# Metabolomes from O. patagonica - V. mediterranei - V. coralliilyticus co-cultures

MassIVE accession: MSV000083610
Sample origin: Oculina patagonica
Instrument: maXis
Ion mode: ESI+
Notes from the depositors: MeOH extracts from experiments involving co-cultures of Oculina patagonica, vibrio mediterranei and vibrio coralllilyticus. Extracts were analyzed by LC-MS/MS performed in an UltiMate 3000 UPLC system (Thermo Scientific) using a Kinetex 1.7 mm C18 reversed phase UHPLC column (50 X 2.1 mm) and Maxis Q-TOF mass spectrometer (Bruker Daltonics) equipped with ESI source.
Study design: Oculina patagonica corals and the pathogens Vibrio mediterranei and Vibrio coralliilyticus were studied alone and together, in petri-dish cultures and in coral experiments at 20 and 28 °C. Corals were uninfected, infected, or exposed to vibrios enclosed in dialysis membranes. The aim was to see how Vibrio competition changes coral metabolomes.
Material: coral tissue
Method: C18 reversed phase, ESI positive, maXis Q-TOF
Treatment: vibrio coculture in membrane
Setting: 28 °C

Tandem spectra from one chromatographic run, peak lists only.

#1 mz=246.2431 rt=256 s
<peaks>
230.2304,247
228.2259,1000
204.8832,311
202.2215,223
130.8865,276
120.0742,269
102.0905,410
</peaks>

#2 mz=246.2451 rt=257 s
<peaks>
246.2433,1000
228.2392,196
202.2179,302
200.1980,115
180.1748,114
148.9114,107
138.1264,86
137.9469,143
106.0723,94
97.0645,140
</peaks>

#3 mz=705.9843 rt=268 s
<peaks>
705.9771,231
644.0199,1000
642.9558,105
602.0241,188
574.8635,189
528.9805,96
424.4592,104
410.9974,104
323.7896,95
191.9204,143
</peaks>

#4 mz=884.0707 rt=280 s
<peaks>
710.9191,93
672.3990,99
644.0089,200
433.1458,93
349.4342,105
315.0392,81
265.0588,276
264.0583,365
264.0273,89
263.0574,1000
</peaks>

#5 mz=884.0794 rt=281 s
<peaks>
786.8388,157
769.7794,143
755.9298,189
733.0743,149
644.0038,200
548.0990,151
396.9345,189
308.9726,157
264.0609,529
263.0563,1000
</peaks>

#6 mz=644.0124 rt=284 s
<peaks>
644.0038,1000
602.0287,611
601.9813,268
587.6842,136
583.0141,130
564.0933,136
447.1446,129
445.0170,152
243.0054,168
211.0696,185
</peaks>

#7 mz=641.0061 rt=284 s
<peaks>
603.0101,400
602.0206,1000
601.9756,315
567.1295,341
560.0235,318
536.9461,295
518.5037,387
496.9968,338
424.9196,328
274.1542,308
</peaks>

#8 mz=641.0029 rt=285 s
<peaks>
640.9974,267
603.0201,221
602.0283,1000
584.0806,207
582.0281,155
518.4861,259
501.4733,180
447.0308,153
325.0167,153
255.9317,182
</peaks>

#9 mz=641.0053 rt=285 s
<peaks>
602.0851,157
602.0234,1000
581.9999,287
544.0285,172
519.2419,172
500.4814,157
470.7675,163
438.8929,172
318.1142,177
309.0036,241
</peaks>

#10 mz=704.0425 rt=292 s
<peaks>
645.0305,179
644.9873,190
644.0031,1000
637.8136,151
602.0405,137
582.0565,121
549.9653,121
525.1136,126
268.1229,142
134.9276,138
</peaks>

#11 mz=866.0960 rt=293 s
<peaks>
765.9729,64
707.0851,70
644.0026,264
584.4954,63
497.2090,148
456.1776,67
392.9973,61
369.9301,100
246.0772,181
245.0809,1000
</peaks>

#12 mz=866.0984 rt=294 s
<peaks>
695.9596,46
644.0115,161
489.0835,40
431.9291,48
379.0700,45
322.8483,40
317.0982,46
246.0792,132
245.0784,1000
245.0254,70
</peaks>

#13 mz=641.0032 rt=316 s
<peaks>
641.0118,225
603.0181,148
602.0158,1000
571.0162,114
518.4608,145
500.4864,108
459.0160,210
452.9591,141
407.0403,141
355.2652,102
</peaks>

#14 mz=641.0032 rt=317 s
<peaks>
641.0027,551
602.1275,280
602.0214,1000
540.0142,254
519.5182,306
494.0130,251
359.1701,271
333.1902,277
262.2616,360
174.8822,263
</peaks>

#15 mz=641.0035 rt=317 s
<peaks>
641.0040,315
604.0088,193
603.0166,193
602.0233,1000
579.0173,224
538.0237,227
521.9958,222
518.4993,254
518.0113,207
459.2040,239
</peaks>

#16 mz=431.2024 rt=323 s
<peaks>
384.0985,131
368.8665,102
304.9265,97
163.0799,104
135.0813,477
133.0655,320
129.0598,198
120.0891,133
119.0833,1000
111.0452,128
</peaks>

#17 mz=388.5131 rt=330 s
<peaks>
333.0908,648
331.1662,688
303.0924,664
278.9390,713
264.0363,1000
225.0412,959
218.9533,918
202.1102,836
199.0277,713
107.9674,730
</peaks>

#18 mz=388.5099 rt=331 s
<peaks>
373.1532,309
318.7570,356
285.0111,362
239.0575,443
225.0439,1000
209.1218,678
202.1154,436
177.8650,396
154.9367,463
149.0182,396
</peaks>

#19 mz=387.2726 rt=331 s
<peaks>
387.2705,1000
342.0362,89
331.1644,79
293.0013,84
285.0273,80
247.0944,79
244.1282,76
173.0265,77
150.8945,91
140.0026,101
</peaks>

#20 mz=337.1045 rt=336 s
<peaks>
337.1040,1000
316.2892,96
313.1980,86
305.0132,88
240.9063,56
227.1056,90
211.0891,96
208.0914,89
202.1069,109
194.8628,80
</peaks>

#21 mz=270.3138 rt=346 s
<peaks>
223.1768,565
209.0547,316
179.0343,299
172.1157,288
159.1953,231
158.1923,1000
156.1911,395
147.0764,294
</peaks>

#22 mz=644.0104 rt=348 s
<peaks>
602.0346,778
599.9612,179
541.9924,157
502.5032,196
501.5008,224
500.4791,1000
468.6942,190
262.2509,214
256.8584,211
205.0847,196
</peaks>

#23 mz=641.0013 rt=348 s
<peaks>
623.0721,175
602.0192,1000
537.0411,202
519.5050,192
518.4956,433
517.4922,153
500.7430,146
465.4393,148
356.1445,258
250.9338,177
</peaks>

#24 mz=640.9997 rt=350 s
<peaks>
640.9988,369
615.1002,305
603.0136,316
602.0214,1000
536.9428,351
518.4747,358
500.4809,401
304.9508,312
291.8427,312
262.2541,450
</peaks>

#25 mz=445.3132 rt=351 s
<peaks>
445.3137,1000
437.1927,85
422.2993,90
325.2352,107
287.9429,79
252.9956,76
244.0578,89
224.9432,94
199.1479,75
184.0720,141
</peaks>

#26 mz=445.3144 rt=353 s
<peaks>
445.3118,1000
419.1865,110
347.8582,115
333.9401,89
283.1471,120
275.1606,96
220.0973,90
199.9567,81
183.1158,80
118.0005,107
</peaks>

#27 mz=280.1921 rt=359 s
<peaks>
280.1941,885
225.1276,82
224.1306,1000
209.1114,58
202.1161,53
195.0898,162
194.0790,69
189.0846,55
178.1131,56
111.0821,76
</peaks>

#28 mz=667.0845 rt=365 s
<peaks>
624.0417,101
623.0283,113
622.0309,1000
540.0132,98
477.9875,47
475.1690,26
462.9709,23
378.0542,31
269.9382,30
184.0980,28
</peaks>

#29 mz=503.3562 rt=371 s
<peaks>
503.3517,1000
461.2767,81
445.2668,259
426.8494,86
424.0052,102
326.0068,135
288.7981,99
229.8898,84
189.9094,92
163.9758,91
</peaks>

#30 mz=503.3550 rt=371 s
<peaks>
503.3496,1000
484.3776,105
303.2234,110
255.9285,117
254.9201,114
243.1384,125
234.2160,130
188.8264,131
149.0548,158
111.0805,108
</peaks>

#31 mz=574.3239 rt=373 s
<peaks>
572.0226,207
402.2978,162
371.1504,170
339.2197,164
287.1562,174
184.0752,1000
163.1451,174
109.1030,164
107.0846,192
104.0994,162
</peaks>

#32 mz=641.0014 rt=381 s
<peaks>
602.0233,237
539.9958,101
518.4952,1000
501.4982,190
500.4854,489
469.4922,105
395.3299,134
338.1201,108
161.1345,107
104.1036,101
</peaks>

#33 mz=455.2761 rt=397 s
<peaks>
455.2756,1000
413.2677,94
409.1529,70
331.2065,102
303.2347,75
291.2163,73
225.0620,80
196.9580,73
186.8650,78
182.0883,105
</peaks>

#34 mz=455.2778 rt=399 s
<peaks>
455.2832,1000
401.9924,103
397.1717,99
316.8452,98
277.8761,90
257.2221,95
198.0285,114
139.1093,110
136.0825,216
123.1175,111
</peaks>

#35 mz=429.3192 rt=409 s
<peaks>
429.3152,1000
395.0376,124
383.2169,100
363.8558,101
347.9428,122
311.2176,68
260.1307,96
202.1351,206
169.0990,138
168.8629,142
</peaks>

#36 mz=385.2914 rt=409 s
<peaks>
385.2953,1000
373.2310,65
349.2840,74
343.1237,53
339.2577,75
331.1961,96
327.1509,67
145.9680,69
105.0650,135
</peaks>

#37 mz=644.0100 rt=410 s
<peaks>
602.0331,217
519.4920,302
518.4936,794
501.4839,257
500.4851,1000
313.1434,134
280.2623,265
263.2531,274
262.2526,430
95.0765,152
</peaks>

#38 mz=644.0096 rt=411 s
<peaks>
644.0184,150
519.4983,491
518.5023,900
503.3842,165
500.4857,1000
388.2707,152
373.0780,132
280.2650,321
263.2554,177
262.2498,838
</peaks>

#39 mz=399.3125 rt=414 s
<peaks>
399.3100,1000
382.3581,121
353.9673,154
333.9489,165
307.9757,163
295.9260,194
248.9277,238
185.1064,140
131.0161,106
115.9508,158
</peaks>

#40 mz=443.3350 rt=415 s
<peaks>
399.2793,557
341.2054,647
229.9034,557
219.0448,1000
217.0426,818
214.9110,454
142.9533,761
</peaks>

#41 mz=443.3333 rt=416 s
<peaks>
399.2220,695
386.2629,1000
369.2791,562
369.2544,414
359.2485,312
350.0284,469
347.2014,430
342.1986,391
338.8707,758
277.7613,555
</peaks>

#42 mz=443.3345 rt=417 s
<peaks>
443.3310,1000
385.3420,55
347.3351,73
347.2268,84
343.0681,77
342.2103,86
312.8643,60
285.9385,104
147.0415,109
</peaks>

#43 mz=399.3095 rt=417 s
<peaks>
399.3080,1000
376.1372,93
353.9682,99
343.2137,67
332.0023,114
230.1211,102
175.9932,92
175.0377,85
160.1142,72
145.9984,96
</peaks>

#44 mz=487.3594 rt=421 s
<peaks>
487.3633,1000
448.1058,53
427.2139,76
285.0618,108
263.0249,110
219.9852,149
215.0277,161
211.0868,99
</peaks>

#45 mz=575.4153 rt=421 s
<peaks>
575.4149,1000
516.3331,124
478.0042,116
416.9739,182
389.3067,116
341.0546,134
245.2328,138
209.0394,124
185.9937,154
134.0888,156
</peaks>

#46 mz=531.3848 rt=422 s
<peaks>
531.3890,1000
493.2785,46
491.3440,89
417.1794,98
366.9535,91
209.0910,94
185.0815,113
171.1046,133
133.1038,121
</peaks>

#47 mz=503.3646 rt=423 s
<peaks>
457.3085,1000
282.0613,729
213.1665,1000
211.0907,750
175.1337,698
171.1051,750
149.0910,688
133.0987,979
131.0356,927
115.0752,896
</peaks>

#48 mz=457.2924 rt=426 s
<peaks>
457.2910,1000
434.1930,103
413.0560,125
396.2377,115
388.2563,137
374.3516,135
345.0324,112
300.2143,99
189.1365,145
174.0723,128
</peaks>

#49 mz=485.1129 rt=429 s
<peaks>
485.1114,1000
302.0577,54
301.0673,54
299.0559,37
284.0514,44
227.0463,54
225.0768,36
225.0480,46
223.0650,39
184.0722,30
</peaks>

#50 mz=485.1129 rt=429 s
<peaks>
485.1124,1000
302.0626,56
301.0612,58
283.0497,75
283.0260,54
227.0374,79
226.0457,120
225.0538,61
223.0615,61
209.0224,77
</peaks>

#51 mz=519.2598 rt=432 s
<peaks>
519.2573,1000
470.3177,100
427.0693,105
376.1908,114
364.1808,209
363.1662,257
345.2568,133
268.8142,117
251.0479,121
201.9507,134
</peaks>

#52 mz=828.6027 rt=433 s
<peaks>
716.3463,71
695.0682,75
560.4339,93
557.0097,77
357.1314,71
225.1006,86
185.0863,113
184.0754,1000
157.1025,79
148.9557,101
</peaks>

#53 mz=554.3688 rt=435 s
<peaks>
554.3680,1000
456.8544,128
455.8919,154
423.9763,121
405.2497,119
376.8561,169
371.2322,186
271.1638,245
237.1234,126
223.1343,207
</peaks>

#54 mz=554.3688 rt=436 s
<peaks>
554.3746,1000
505.3382,82
497.1337,88
425.0923,94
380.3051,83
367.3138,114
333.2080,90
299.1964,92
155.0111,115
145.1039,101
</peaks>

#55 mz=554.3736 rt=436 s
<peaks>
554.3690,1000
551.2582,95
497.2914,76
422.2098,68
406.7764,68
392.3391,81
283.2591,110
251.0309,99
238.8529,81
175.1257,66
</peaks>

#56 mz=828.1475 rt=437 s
<peaks>
828.1438,251
794.6321,90
556.0061,73
355.0628,83
185.0972,100
185.0741,140
184.0733,1000
170.0950,91
125.0020,121
110.0241,75
</peaks>

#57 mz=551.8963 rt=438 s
<peaks>
450.8588,673
445.8112,736
429.2778,682
296.9023,872
283.2690,727
260.1412,1000
256.1612,700
175.1437,772
162.9922,709
103.0548,645
</peaks>

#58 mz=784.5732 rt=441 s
<peaks>
414.2171,143
354.9258,127
308.3123,167
257.0375,105
223.1485,103
196.0732,111
185.0526,111
184.0733,1000
168.0742,116
163.1053,220
</peaks>

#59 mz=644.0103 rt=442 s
<peaks>
519.5009,459
518.4941,1000
502.4890,204
501.4890,295
500.4888,795
280.2623,351
264.2670,311
262.2578,737
151.1510,212
95.0842,210
</peaks>

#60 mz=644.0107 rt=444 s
<peaks>
644.0085,423
544.3779,106
521.5138,104
519.4962,493
518.4927,1000
518.4359,101
501.4917,394
500.4836,577
427.1882,89
262.2505,191
</peaks>

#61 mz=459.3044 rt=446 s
<peaks>
402.1576,834
397.1227,964
299.0835,762
289.1841,798
268.1629,869
261.9901,774
210.9040,821
198.8573,1000
176.0355,834
160.0503,964
</peaks>

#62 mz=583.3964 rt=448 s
<peaks>
583.3992,1000
580.3864,119
558.0253,151
503.3254,99
496.0183,99
494.1722,113
389.2752,126
287.8414,101
255.1474,100
117.0917,160
</peaks>

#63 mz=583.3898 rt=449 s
<peaks>
583.3929,1000
564.3727,84
558.0193,131
543.0543,108
448.2424,96
378.9146,98
351.0017,112
261.1183,97
184.0664,118
173.1040,84
</peaks>

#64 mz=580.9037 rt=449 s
<peaks>
468.3794,713
447.2698,1000
447.2105,615
358.1523,541
327.0794,623
201.0500,615
198.9445,861
159.0673,656
133.0895,738
96.9219,615
</peaks>

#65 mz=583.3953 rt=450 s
<peaks>
583.3919,1000
558.0201,141
535.1115,61
447.2885,60
411.1245,61
322.1248,77
275.1729,76
226.0434,72
209.0097,61
175.1286,92
</peaks>

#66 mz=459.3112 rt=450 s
<peaks>
459.3116,1000
381.1592,53
379.8139,75
297.0587,102
268.9822,45
267.0691,66
245.9659,70
178.0863,81
</peaks>

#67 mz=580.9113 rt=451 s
<peaks>
560.3925,699
496.0624,664
459.3041,593
335.2253,575
289.1528,805
247.1732,1000
234.8316,637
200.9399,584
193.1440,832
175.1337,672
</peaks>

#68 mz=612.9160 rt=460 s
<peaks>
612.9212,1000
545.3644,114
446.2727,106
388.2423,93
331.2159,106
310.1092,134
276.2739,111
261.2559,94
211.0196,92
117.0774,107
</peaks>

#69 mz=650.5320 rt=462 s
<peaks>
449.2984,492
381.1704,487
366.2013,622
347.1852,757
329.1736,684
311.2168,793
311.1746,648
239.1288,1000
196.8705,782
135.1292,658
</peaks>

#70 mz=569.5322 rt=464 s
<peaks>
569.5343,1000
551.5230,224
331.3050,139
317.2569,181
302.9370,122
265.2009,102
135.0441,106
117.0754,113
111.0577,100
97.0486,184
</peaks>

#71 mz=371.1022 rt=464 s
<peaks>
355.0706,132
299.0614,507
286.0104,253
285.0099,1000
281.0487,358
268.9954,137
267.9996,177
266.9984,853
250.9675,151
149.0464,111
</peaks>

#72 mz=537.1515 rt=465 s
<peaks>
356.0694,329
355.0684,1000
299.0602,612
286.0095,253
285.0075,853
281.0501,586
266.9984,647
225.0430,938
223.0624,773
207.0312,268
</peaks>

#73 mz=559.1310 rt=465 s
<peaks>
559.1301,1000
358.0706,55
357.0683,56
301.0606,56
287.0094,35
227.0392,68
226.0450,34
225.0639,55
225.0428,46
223.0636,60
</peaks>

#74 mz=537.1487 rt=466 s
<peaks>
356.0732,463
355.0696,1000
299.0611,710
285.0102,927
281.0490,328
266.9993,668
225.0439,413
224.0636,209
223.0611,563
207.0341,240
</peaks>

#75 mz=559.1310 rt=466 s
<peaks>
559.1273,1000
357.0770,74
301.0594,70
283.0555,71
227.0397,53
226.0587,54
225.0438,103
224.0691,65
223.0666,56
209.0288,76
</peaks>

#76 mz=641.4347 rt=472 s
<peaks>
641.4319,1000
519.5107,102
519.4775,92
518.4893,360
503.3151,68
501.4819,142
500.4832,149
471.2543,75
445.2516,78
262.2536,208
</peaks>

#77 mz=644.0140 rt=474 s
<peaks>
644.0059,196
642.4329,173
641.9354,660
641.4713,216
641.4261,1000
520.4978,153
519.4996,208
518.4897,514
500.4833,375
280.2668,168
</peaks>

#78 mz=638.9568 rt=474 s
<peaks>
599.0571,841
564.2986,851
516.4645,777
486.2876,851
391.2521,862
389.2237,1000
291.2196,979
285.0043,798
157.1091,1000
98.9874,990
</peaks>

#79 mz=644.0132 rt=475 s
<peaks>
644.0133,211
642.4292,239
641.9352,1000
641.4386,449
519.4919,281
518.4893,870
501.4855,522
500.4770,795
264.2628,176
262.2481,294
</peaks>

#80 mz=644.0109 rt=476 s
<peaks>
642.4351,224
641.9360,373
641.4307,961
520.4877,235
519.4927,538
518.4957,933
501.4768,412
500.4885,757
391.3032,232
262.2518,1000
</peaks>

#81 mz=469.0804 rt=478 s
<peaks>
469.0802,1000
466.3203,94
449.3404,72
365.2201,72
361.9864,83
355.0724,80
295.3214,125
294.3185,70
255.9200,94
177.1267,72
</peaks>

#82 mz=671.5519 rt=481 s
<peaks>
669.5739,318
623.0233,295
546.5358,1000
528.5255,725
528.5028,792
334.3391,266
291.2873,301
280.2632,275
133.1008,301
95.0885,298
</peaks>

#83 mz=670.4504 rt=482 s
<peaks>
670.4526,1000
622.0372,322
547.5380,315
546.5227,760
528.5169,417
447.2931,145
291.2928,245
290.2934,187
256.2699,163
242.8531,151
</peaks>

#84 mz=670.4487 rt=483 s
<peaks>
670.4476,1000
623.0159,131
622.0095,149
563.3712,157
547.5125,273
546.5201,417
529.5106,119
528.5121,274
314.8868,109
290.2788,253
</peaks>

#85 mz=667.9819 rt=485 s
<peaks>
665.5212,131
623.0327,128
622.0353,1000
546.5261,344
541.4793,111
447.3224,112
447.2940,115
389.2786,106
152.0339,109
115.0868,232
</peaks>

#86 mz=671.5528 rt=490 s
<peaks>
669.9364,173
645.5770,170
547.5299,317
546.5215,558
529.5150,479
528.5125,712
437.2222,171
290.2851,1000
280.2605,428
173.0087,170
</peaks>

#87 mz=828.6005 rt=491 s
<peaks>
810.5630,157
733.4469,109
709.4576,143
590.5364,111
379.2411,110
349.2346,127
185.0775,161
184.0745,1000
175.1541,106
125.0053,131
</peaks>

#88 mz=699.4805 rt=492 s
<peaks>
699.4830,1000
697.6283,108
545.3866,111
445.2751,138
412.2458,110
272.9476,108
219.8998,155
217.1038,106
186.1233,142
175.1340,118
</peaks>

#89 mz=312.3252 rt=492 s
<peaks>
293.1686,438
268.3071,421
251.1442,710
243.1535,790
206.1857,491
163.1515,386
162.8717,631
144.9501,316
116.1106,1000
</peaks>

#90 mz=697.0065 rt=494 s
<peaks>
694.4612,1000
694.3812,500
693.4888,641
693.4575,539
636.1611,641
505.3613,524
389.2507,563
277.1598,558
242.2925,466
197.1370,578
</peaks>

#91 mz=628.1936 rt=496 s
<peaks>
359.0305,187
356.0739,347
355.0716,1000
341.0183,196
299.0627,425
285.0108,440
281.0532,274
267.0008,222
225.0442,352
223.0652,630
</peaks>

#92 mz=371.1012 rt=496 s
<peaks>
300.0663,256
299.0648,543
286.0111,253
285.0093,1000
282.0511,208
281.0516,417
268.9842,324
267.0028,616
265.0244,196
167.0545,329
</peaks>

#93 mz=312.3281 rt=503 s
<peaks>
312.3270,1000
299.0656,81
285.3084,99
270.0477,89
214.2332,61
165.0873,134
142.9350,70
100.1139,186
</peaks>

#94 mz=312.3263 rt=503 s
<peaks>
272.1820,386
269.1453,654
230.1398,567
211.1132,355
200.2087,614
196.1292,496
177.1681,1000
130.1241,622
111.0633,496
</peaks>

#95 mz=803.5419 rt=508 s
<peaks>
596.9716,152
414.2668,207
413.2718,1000
407.7219,151
363.2794,174
301.1534,154
285.1195,165
184.0741,633
171.0081,134
149.1353,143
</peaks>

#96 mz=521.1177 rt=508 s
<peaks>
361.1961,343
300.0656,236
299.0612,411
281.0517,347
226.0432,320
225.0438,1000
224.0620,172
223.0641,478
208.0360,191
207.0330,472
</peaks>

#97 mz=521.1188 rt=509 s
<peaks>
362.1967,132
361.1989,240
306.1303,208
299.0637,471
281.0483,394
227.0248,228
226.0483,132
225.0435,1000
223.0587,437
207.0331,378
</peaks>

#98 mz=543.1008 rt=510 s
<peaks>
543.1008,1000
469.2016,68
304.9768,62
301.0679,89
237.0238,76
225.0645,144
224.0696,72
191.1832,85
181.1016,79
140.9397,110
</peaks>

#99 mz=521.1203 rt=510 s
<peaks>
420.0345,190
400.9930,203
359.0317,271
299.0594,915
283.0361,254
282.0519,465
281.0517,825
225.0412,1000
223.0598,446
207.0327,351
</peaks>

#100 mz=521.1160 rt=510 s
<peaks>
300.0594,263
299.0581,1000
282.0480,158
281.0490,551
226.0407,300
225.0413,923
223.0628,647
207.0262,280
167.0544,183
149.0418,250
</peaks>

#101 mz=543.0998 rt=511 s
<peaks>
543.1021,1000
402.9723,25
346.9700,31
337.6516,22
301.0610,59
300.0492,23
282.0466,31
226.0691,21
145.0957,21
97.0276,32
</peaks>

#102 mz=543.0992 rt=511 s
<peaks>
543.0965,1000
483.0439,18
303.0486,17
300.0572,22
299.0638,28
283.0500,16
282.0506,27
249.2710,20
242.8639,19
223.0751,17
</peaks>

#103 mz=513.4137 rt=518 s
<peaks>
513.4146,1000
510.5328,63
497.3206,26
472.3187,60
319.2509,46
285.7896,57
269.8288,77
226.0901,49
</peaks>

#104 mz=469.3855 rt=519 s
<peaks>
469.3890,1000
467.1606,41
466.4352,36
395.3633,72
393.3120,56
376.1829,60
357.1824,104
303.9886,45
230.8966,91
</peaks>

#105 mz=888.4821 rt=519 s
<peaks>
888.4748,417
743.4480,79
675.3968,73
589.2665,107
588.2719,144
406.1748,73
306.9830,101
305.9813,1000
284.8153,96
184.0732,78
</peaks>

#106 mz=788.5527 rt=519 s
<peaks>
788.5439,562
730.4847,992
729.4863,1000
606.4909,538
605.5048,374
284.8119,294
184.0726,842
169.2031,285
146.9798,743
115.0794,263
</peaks>

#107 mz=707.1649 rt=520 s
<peaks>
707.1669,1000
361.0215,37
360.0240,35
358.0737,35
357.0693,65
356.0711,49
355.0642,59
268.9950,33
223.0641,56
208.0361,38
</peaks>

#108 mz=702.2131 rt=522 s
<peaks>
429.0920,185
359.0266,316
357.0660,261
356.0679,317
355.0701,1000
341.0148,241
299.0629,414
285.0089,295
225.0439,224
223.0633,526
</peaks>

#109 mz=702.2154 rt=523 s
<peaks>
359.0302,240
356.0708,328
355.0695,1000
341.0179,288
299.0591,332
285.0076,521
266.9963,234
225.0422,238
223.0642,371
149.0496,200
</peaks>

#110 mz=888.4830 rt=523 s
<peaks>
888.4911,262
727.4766,98
588.2625,73
485.2068,58
307.9899,66
306.9859,196
305.9802,1000
289.9782,78
288.9889,122
200.1521,57
</peaks>

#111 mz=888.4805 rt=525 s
<peaks>
727.4643,79
589.2858,91
588.3002,83
588.2686,71
511.2148,78
306.9861,77
306.9656,85
305.9814,1000
288.9771,71
140.0846,67
</peaks>

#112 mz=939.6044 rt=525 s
<peaks>
939.5957,1000
937.5576,56
775.4678,49
772.4829,64
585.3340,49
584.3503,80
581.2717,56
528.3018,46
438.0294,53
353.8147,57
</peaks>

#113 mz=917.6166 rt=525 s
<peaks>
732.4484,133
675.3636,181
582.2419,140
528.2976,171
527.3054,331
472.2562,151
471.2443,500
415.1717,1000
219.1706,158
107.0515,148
</peaks>

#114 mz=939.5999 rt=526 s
<peaks>
939.5997,1000
937.5669,42
676.3635,45
627.9680,40
565.2537,58
528.3082,73
490.2023,48
457.3944,48
416.1451,45
415.1729,81
</peaks>

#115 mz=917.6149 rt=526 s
<peaks>
731.4077,295
637.2964,298
619.2916,305
583.3580,255
581.2336,530
563.2319,663
527.2928,1000
471.2314,966
416.1775,356
415.1690,871
</peaks>

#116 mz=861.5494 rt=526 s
<peaks>
861.5518,250
858.1596,231
528.3124,382
527.3015,308
472.2364,231
471.3206,229
471.2327,589
415.1797,1000
282.0086,218
121.0948,229
</peaks>

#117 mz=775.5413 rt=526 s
<peaks>
772.5117,158
621.4301,157
583.1736,160
537.2606,180
483.0061,164
429.2762,149
212.9999,153
196.0718,420
184.0754,1000
117.0952,238
</peaks>

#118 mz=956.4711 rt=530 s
<peaks>
789.5596,601
788.5478,860
730.5213,157
730.4281,185
729.4841,1000
536.4087,138
533.1432,173
353.8173,189
284.8083,149
104.1042,136
</peaks>
